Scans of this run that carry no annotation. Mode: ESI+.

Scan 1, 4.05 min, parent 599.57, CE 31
mz <- c(177.06, 199.05, 207.66, 221.06, 229.75, 243.08, 251.71, 265.06, 273.61, 295.46, 309.11, 317.72, 339.51, 352.99, 427.27, 493.56, 515.58, 524.84, 546.90, 568.94, 581.75, 582.54)
intensity <- c(69, 59, 93, 198, 229, 99, 287, 120, 287, 157, 58, 120, 60, 75, 68, 60, 82, 60, 302, 271, 197, 1000)

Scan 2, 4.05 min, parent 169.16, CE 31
mz <- c(107.11, 123.15, 136.94, 141.19, 150.13, 151.11)
intensity <- c(35, 77, 304, 155, 943, 1000)

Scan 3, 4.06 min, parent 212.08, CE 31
mz <- c(149.11, 151.07, 160.18, 165.15, 166.09, 167.08, 169.07, 175.13, 179.05, 180.08, 181.08, 183.14, 193.10, 194.30, 195.10)
intensity <- c(96, 108, 50, 48, 69, 38, 47, 34, 60, 42, 35, 57, 282, 214, 1000)

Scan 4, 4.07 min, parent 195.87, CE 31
mz <- c(134.14, 135.13, 136.12, 163.15, 164.01)
intensity <- c(1000, 530, 72, 30, 198)

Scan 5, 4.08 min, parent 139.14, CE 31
mz <- c(69.10, 83.08, 95.08, 97.20, 107.08, 121.10, 139.09)
intensity <- c(1000, 120, 75, 50, 30, 428, 55)

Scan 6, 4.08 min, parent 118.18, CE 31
mz <- c(72.13)
intensity <- c(1000)

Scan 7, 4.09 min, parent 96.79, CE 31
mz <- c(55.12, 67.23, 69.05, 79.19, 97.13)
intensity <- c(419, 73, 804, 1000, 61)

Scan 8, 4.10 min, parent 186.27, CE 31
mz <- c(88.05, 110.08, 111.16, 123.10, 126.11, 138.51, 139.19, 140.10, 141.03, 142.13, 143.08, 149.17, 151.05, 153.03, 153.99, 155.07, 157.09, 158.17, 167.07, 168.20, 169.03, 170.11)
intensity <- c(117, 452, 73, 233, 67, 42, 79, 80, 74, 40, 50, 60, 137, 61, 109, 79, 133, 73, 516, 403, 1000, 89)

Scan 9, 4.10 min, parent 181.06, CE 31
mz <- c(132.33, 133.17, 134.14, 135.11, 149.04, 162.08, 163.07)
intensity <- c(52, 612, 1000, 220, 327, 51, 82)

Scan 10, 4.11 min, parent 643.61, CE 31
mz <- c(199.10, 207.62, 221.06, 229.63, 243.08, 251.73, 265.11, 273.46, 295.47, 309.07, 317.44, 353.18, 471.56, 493.51, 515.42, 537.38, 581.54, 590.75, 604.12, 612.97, 626.15, 626.81)
intensity <- c(70, 67, 240, 234, 123, 281, 102, 221, 158, 86, 106, 78, 75, 73, 79, 65, 66, 309, 68, 354, 1000, 326)

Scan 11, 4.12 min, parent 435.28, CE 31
mz <- c(423.64)
intensity <- c(1000)

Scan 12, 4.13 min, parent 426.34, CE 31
mz <- c(324.29, 365.33, 380.32, 381.33, 382.31, 383.43)
intensity <- c(95, 46, 1000, 231, 147, 32)

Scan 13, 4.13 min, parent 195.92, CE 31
mz <- c(134.13, 135.12, 151.14, 163.89, 177.12, 178.08)
intensity <- c(206, 112, 35, 1000, 59, 48)

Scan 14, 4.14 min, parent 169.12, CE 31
mz <- c(107.18, 109.10, 123.14, 136.98, 141.15, 150.13, 151.12, 152.09)
intensity <- c(32, 32, 86, 412, 183, 952, 1000, 34)

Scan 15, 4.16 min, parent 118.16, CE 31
mz <- c(72.10)
intensity <- c(1000)

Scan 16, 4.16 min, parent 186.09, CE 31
mz <- c(110.13, 111.14, 123.27, 126.11, 138.22, 139.14, 140.12, 141.11, 143.17, 149.14, 151.11, 153.12, 154.05, 155.19, 156.41, 157.23, 158.14, 159.14, 167.08, 168.15, 169.03, 170.09)
intensity <- c(837, 78, 121, 102, 73, 175, 119, 58, 83, 112, 87, 351, 77, 321, 67, 203, 66, 51, 1000, 351, 573, 49)

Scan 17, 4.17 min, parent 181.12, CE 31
mz <- c(132.31, 133.17, 134.15, 135.12, 148.97, 162.08, 163.10)
intensity <- c(38, 587, 1000, 231, 318, 49, 87)

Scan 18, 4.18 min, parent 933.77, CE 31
mz <- c(429.30, 538.00, 542.36, 591.50, 619.35, 637.16, 707.25, 719.29, 720.25, 738.54, 739.38, 740.42, 803.40, 832.34, 833.53, 834.50, 837.46, 858.66, 864.56, 865.33, 867.09, 916.67)
intensity <- c(179, 355, 269, 174, 195, 516, 219, 427, 233, 667, 224, 174, 608, 424, 507, 243, 817, 616, 1000, 468, 200, 200)

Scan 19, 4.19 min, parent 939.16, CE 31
mz <- c(579.69, 637.22, 743.49, 827.82, 828.70, 850.31, 856.19, 870.75, 871.90, 873.15, 884.04, 887.90, 893.89, 894.58, 907.09, 909.37, 911.51, 916.90, 919.64, 922.86, 924.02, 925.93)
intensity <- c(155, 178, 159, 162, 176, 184, 158, 257, 448, 211, 246, 306, 325, 166, 208, 168, 161, 215, 480, 1000, 302, 210)

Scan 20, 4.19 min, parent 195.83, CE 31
mz <- c(134.15, 135.10, 151.11, 154.17, 163.30, 163.98, 167.09, 177.09, 178.09, 179.12)
intensity <- c(83, 62, 66, 34, 192, 1000, 44, 91, 85, 33)

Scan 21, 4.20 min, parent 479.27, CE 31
mz <- c(467.69)
intensity <- c(1000)

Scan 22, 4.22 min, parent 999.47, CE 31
mz <- c(501.33, 870.53, 876.01, 911.89, 917.97, 923.81, 932.52, 934.58, 949.60, 955.51)
intensity <- c(37, 38, 108, 33, 129, 41, 614, 89, 234, 1000)

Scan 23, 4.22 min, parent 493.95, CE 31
mz <- c(482.31)
intensity <- c(1000)

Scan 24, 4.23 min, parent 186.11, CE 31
mz <- c(86.13, 110.11, 111.16, 121.21, 123.15, 125.15, 126.18, 139.15, 140.17, 141.08, 143.07, 149.19, 150.33, 151.19, 153.18, 154.04, 157.11, 158.17, 167.08, 168.20, 169.02, 170.02)
intensity <- c(44, 673, 110, 52, 180, 49, 96, 214, 125, 86, 87, 168, 49, 125, 125, 103, 245, 65, 1000, 540, 887, 91)

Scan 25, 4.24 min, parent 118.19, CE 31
mz <- c(72.11)
intensity <- c(1000)

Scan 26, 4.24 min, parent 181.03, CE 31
mz <- c(132.23, 133.16, 134.16, 135.09, 148.95, 162.07, 163.10)
intensity <- c(30, 586, 1000, 267, 299, 58, 140)

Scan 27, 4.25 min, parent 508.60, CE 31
mz <- c(229.72, 251.56, 320.49, 335.23, 497.02)
intensity <- c(33, 31, 33, 44, 1000)

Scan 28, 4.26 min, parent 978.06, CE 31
mz <- c(544.18, 734.18, 776.97, 780.84, 830.94, 867.19, 869.71, 885.29, 886.99, 895.49, 897.23, 905.60, 914.88, 919.10, 933.25, 938.10, 948.10, 956.17, 959.38, 960.61, 962.82, 964.71)
intensity <- c(430, 523, 400, 393, 539, 513, 459, 838, 892, 412, 477, 547, 618, 731, 651, 694, 444, 868, 665, 1000, 747, 535)

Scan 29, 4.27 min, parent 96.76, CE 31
mz <- c(55.15, 68.06, 69.14, 79.13)
intensity <- c(337, 56, 677, 1000)

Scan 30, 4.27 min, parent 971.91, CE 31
mz <- c(807.34, 834.79, 841.33, 862.36, 864.54, 889.34, 896.96, 902.63, 908.12, 911.46, 913.47, 922.14, 925.10, 926.41, 927.28, 928.15, 939.05, 952.64, 953.48, 954.27, 956.29, 958.49)
intensity <- c(175, 292, 218, 465, 213, 178, 589, 193, 163, 336, 286, 518, 260, 362, 1000, 269, 176, 414, 481, 500, 241, 348)

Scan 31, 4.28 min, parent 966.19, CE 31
mz <- c(501.29, 542.34, 557.82, 806.53, 826.42, 870.59, 871.97, 874.32, 878.99, 882.96, 884.90, 916.61, 922.46, 923.46, 924.34, 934.52, 935.71)
intensity <- c(63, 44, 55, 61, 111, 45, 35, 50, 34, 474, 106, 303, 1000, 54, 30, 80, 54)

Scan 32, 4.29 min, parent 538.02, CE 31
mz <- c(221.18, 251.50, 273.61, 291.18, 295.47, 305.82, 320.41, 335.23, 349.81, 364.53, 379.08, 502.73, 517.42, 526.37)
intensity <- c(46, 41, 49, 45, 47, 44, 54, 45, 57, 41, 36, 44, 49, 1000)

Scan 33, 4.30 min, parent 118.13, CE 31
mz <- c(72.08)
intensity <- c(1000)

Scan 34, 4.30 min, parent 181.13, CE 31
mz <- c(133.11, 134.12, 135.10, 149.01, 162.10, 163.08)
intensity <- c(605, 1000, 292, 189, 44, 138)

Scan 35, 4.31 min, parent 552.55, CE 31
mz <- c(221.09, 229.62, 243.09, 251.51, 265.00, 273.51, 291.26, 295.57, 300.16, 305.82, 314.84, 317.47, 320.42, 335.16, 349.84, 364.49, 379.16, 511.47, 517.44, 532.05, 534.87, 541.03)
intensity <- c(66, 54, 37, 72, 35, 72, 63, 72, 34, 61, 35, 33, 68, 73, 52, 46, 42, 40, 62, 65, 40, 1000)

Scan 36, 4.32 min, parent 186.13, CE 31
mz <- c(110.10, 111.20, 123.20, 126.13, 139.20, 140.12, 141.10, 142.25, 143.06, 149.17, 150.27, 151.17, 153.11, 154.06, 155.12, 157.06, 158.07, 159.08, 167.13, 168.23, 169.04, 170.07)
intensity <- c(654, 65, 220, 117, 161, 119, 95, 56, 86, 82, 42, 98, 117, 65, 51, 201, 77, 47, 787, 467, 1000, 105)

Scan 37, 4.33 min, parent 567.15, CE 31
mz <- c(207.61, 221.14, 229.61, 243.05, 251.61, 265.15, 273.57, 291.14, 295.68, 300.17, 305.83, 317.41, 320.53, 335.13, 349.80, 364.63, 393.81, 526.09, 532.06, 540.99, 546.65, 555.69)
intensity <- c(36, 85, 69, 49, 98, 50, 117, 58, 61, 36, 82, 67, 73, 96, 63, 57, 48, 45, 75, 39, 108, 1000)

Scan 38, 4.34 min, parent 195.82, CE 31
mz <- c(89.08, 133.13, 134.16, 135.19, 137.17, 149.17, 150.36, 151.12, 154.16, 163.23, 163.98, 167.11, 168.16, 177.08, 178.06, 179.05)
intensity <- c(30, 33, 46, 45, 32, 33, 44, 157, 72, 283, 1000, 69, 38, 132, 152, 48)

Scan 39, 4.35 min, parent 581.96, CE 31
mz <- c(199.14, 221.12, 229.56, 243.07, 251.50, 265.10, 273.53, 291.28, 295.34, 305.87, 317.70, 320.49, 335.17, 349.74, 364.50, 379.16, 546.75, 555.72, 561.51, 564.56, 569.81, 570.41)
intensity <- c(42, 111, 61, 54, 97, 45, 105, 72, 54, 76, 48, 64, 90, 74, 52, 63, 80, 55, 123, 46, 49, 1000)

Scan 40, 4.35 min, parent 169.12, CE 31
mz <- c(107.14, 109.05, 123.15, 137.01, 141.12, 150.14, 151.14, 152.05)
intensity <- c(39, 34, 97, 492, 167, 752, 1000, 41)

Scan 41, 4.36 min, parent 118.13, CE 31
mz <- c(72.10)
intensity <- c(1000)

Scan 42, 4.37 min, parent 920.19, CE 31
mz <- c(800.87, 805.97, 817.61, 823.59, 829.39, 837.09, 869.18, 870.62, 875.71, 883.32, 886.96, 898.55, 900.38, 901.36, 902.35, 904.16, 905.72, 906.76, 908.18, 909.18, 910.08, 910.91)
intensity <- c(354, 199, 202, 547, 180, 249, 373, 212, 525, 231, 1000, 281, 211, 215, 193, 250, 716, 169, 246, 298, 311, 216)

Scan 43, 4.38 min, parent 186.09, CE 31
mz <- c(110.07, 111.08, 123.14, 125.23, 126.13, 138.13, 139.11, 140.10, 141.15, 143.06, 149.18, 151.05, 153.10, 154.13, 155.13, 157.10, 158.15, 159.09, 167.07, 168.20, 169.03, 169.95)
intensity <- c(822, 81, 120, 54, 88, 48, 147, 82, 86, 61, 133, 93, 124, 73, 54, 155, 150, 60, 1000, 363, 786, 71)

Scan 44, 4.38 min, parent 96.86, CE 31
mz <- c(55.15, 67.19, 69.18, 79.16, 96.98)
intensity <- c(793, 53, 778, 1000, 55)

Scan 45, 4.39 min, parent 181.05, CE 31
mz <- c(133.10, 134.14, 135.12, 148.97, 162.08, 163.10)
intensity <- c(584, 1000, 209, 146, 43, 76)

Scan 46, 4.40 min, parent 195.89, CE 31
mz <- c(151.09, 154.14, 163.21, 163.94, 167.05, 177.09, 178.07, 179.13)
intensity <- c(103, 51, 126, 1000, 32, 99, 96, 35)

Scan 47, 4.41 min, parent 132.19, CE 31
mz <- c(86.23)
intensity <- c(1000)

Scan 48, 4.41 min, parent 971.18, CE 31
mz <- c(501.19, 557.96, 813.36, 833.36, 877.51, 881.40, 883.61, 888.35, 889.79, 890.52, 921.38, 927.22, 934.49)
intensity <- c(43, 68, 32, 80, 37, 47, 34, 36, 619, 155, 246, 1000, 87)

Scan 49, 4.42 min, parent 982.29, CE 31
mz <- c(719.66, 881.78, 892.12, 893.40, 894.78, 898.89, 922.03, 924.26, 925.52, 927.19, 931.19, 936.92, 947.05, 948.97, 953.38, 954.55, 960.48, 962.25, 964.98, 966.26, 967.73, 968.68)
intensity <- c(157, 212, 154, 186, 182, 347, 142, 158, 226, 216, 463, 1000, 164, 168, 186, 354, 155, 220, 202, 650, 353, 149)

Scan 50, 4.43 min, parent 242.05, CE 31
mz <- c(225.09)
intensity <- c(1000)

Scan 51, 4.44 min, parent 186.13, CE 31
mz <- c(109.32, 110.17, 111.14, 123.14, 126.10, 138.13, 139.25, 140.24, 141.08, 143.05, 149.21, 150.43, 151.12, 153.05, 154.09, 155.09, 157.13, 158.09, 167.05, 168.23, 169.01, 170.05)
intensity <- c(101, 697, 84, 151, 113, 49, 156, 91, 64, 91, 104, 49, 90, 150, 470, 47, 210, 99, 1000, 431, 859, 104)

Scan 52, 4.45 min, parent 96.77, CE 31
mz <- c(55.17, 67.31, 69.08, 79.10, 96.54)
intensity <- c(706, 57, 1000, 518, 35)

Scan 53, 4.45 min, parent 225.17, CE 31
mz <- c(119.19, 133.13, 134.14, 161.14, 162.11, 165.05, 174.13, 189.08, 192.04, 207.07, 208.22)
intensity <- c(59, 1000, 88, 412, 47, 95, 203, 50, 31, 521, 56)

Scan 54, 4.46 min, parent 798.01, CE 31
mz <- c(507.30, 542.31, 572.76, 579.14, 624.42, 707.14, 710.42, 716.60, 723.28, 748.13, 754.17, 785.57)
intensity <- c(70, 79, 54, 35, 106, 65, 62, 89, 53, 563, 1000, 56)

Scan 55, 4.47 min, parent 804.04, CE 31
mz <- c(498.09, 673.68, 698.65, 714.94, 718.46, 733.31, 737.31, 752.26, 753.72, 754.43, 757.58, 758.80, 759.67, 760.66, 767.67, 776.39, 785.09, 786.19, 787.22, 787.99, 792.93, 794.29)
intensity <- c(279, 291, 242, 237, 366, 259, 479, 283, 471, 468, 283, 375, 238, 973, 317, 303, 563, 1000, 835, 348, 292, 445)

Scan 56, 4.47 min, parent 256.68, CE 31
mz <- c(128.98, 183.08, 196.16, 198.12, 199.28, 209.27, 210.17, 211.06, 212.07, 213.09, 214.07, 221.15, 224.21, 224.95, 225.97, 227.08, 228.32, 229.16, 238.09, 239.07, 241.48, 242.86)
intensity <- c(119, 92, 85, 93, 104, 81, 254, 471, 203, 348, 138, 124, 224, 521, 133, 269, 172, 160, 468, 1000, 88, 123)

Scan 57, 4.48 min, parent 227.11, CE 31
mz <- c(119.10, 120.19, 133.14, 134.12, 135.11, 161.10, 162.13, 163.15, 165.14, 166.10, 167.12, 174.16, 175.20, 178.10, 180.08, 190.09, 191.15, 193.28, 195.18, 208.07, 209.13, 210.15)
intensity <- c(53, 73, 770, 1000, 62, 258, 521, 46, 33, 96, 53, 136, 246, 37, 34, 79, 39, 37, 123, 693, 759, 57)

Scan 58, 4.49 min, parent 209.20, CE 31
mz <- c(133.25, 134.14, 135.11)
intensity <- c(122, 1000, 256)

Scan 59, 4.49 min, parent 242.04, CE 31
mz <- c(225.09)
intensity <- c(1000)

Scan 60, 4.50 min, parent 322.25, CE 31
mz <- c(142.20, 152.10, 161.08, 193.16, 259.16, 263.22, 276.21, 277.23, 278.21, 279.29, 287.21, 305.07)
intensity <- c(35, 86, 44, 132, 188, 45, 1000, 222, 135, 37, 43, 114)

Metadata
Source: Rattus norvegicus
Mass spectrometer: Thermo Q Exactive Orbitrap
Sample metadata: material: brain tissue; method: positive mode, reversed phase C18-PFP; chromatography: Reversed phase; ACE Excel 2 C18-PFP (100 x 2.1mm, 2um)
Title: Cocaine administration and withdrawal
Accession: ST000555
